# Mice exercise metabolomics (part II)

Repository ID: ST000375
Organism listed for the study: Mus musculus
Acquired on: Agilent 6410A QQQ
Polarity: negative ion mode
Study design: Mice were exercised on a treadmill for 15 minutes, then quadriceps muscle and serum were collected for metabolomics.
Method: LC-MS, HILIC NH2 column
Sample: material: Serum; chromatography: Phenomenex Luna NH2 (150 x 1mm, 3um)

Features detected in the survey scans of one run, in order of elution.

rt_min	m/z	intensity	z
9.65	258.145	9.3e2	-
9.65	137.037	7.8e2	-
9.67	701.191	3.2e3	-
9.67	330.921	1.5e3	-
9.67	173.091	1.4e3	-
9.67	522.283	1.3e3	-
9.67	312.909	1.2e3	-
9.67	130.063	1.2e3	-
9.67	198.957	9.7e2	-
9.69	134.896	2.7e3	-
9.69	210.934	1.6e3	-
9.69	160.842	1.5e3	-
9.69	136.894	1.2e3	-
9.69	173.087	1.2e3	-
9.69	132.048	1.1e3	-
9.69	258.150	1.0e3	-
9.69	154.948	9.7e2	-
9.69	130.994	8.8e2	-
9.69	286.930	8.3e2	-
9.69	544.272	7.8e2	-
9.70	113.037	3.1e3	-
9.70	201.060	2.7e3	-
9.70	300.037	2.2e3	-
9.70	205.017	1.7e3	-
9.70	217.119	1.5e3	-
9.70	213.056	1.2e3	-
9.70	278.117	1.2e3	-
9.70	276.055	1.1e3	-
9.70	88.041	1.1e3	-
9.70	323.098	1.0e3	-
9.70	272.974	9.0e2	-
9.72	212.023	1.9e3	-
9.72	703.190	1.5e3	1
9.72	181.968	1.5e3	-
9.72	388.131	1.0e3	-
9.72	413.062	9.9e2	-
9.74	308.087	1.2e3	-
9.74	59.015	9.8e2	-
9.74	154.951	8.8e2	-
9.75	405.070	3.3e3	1
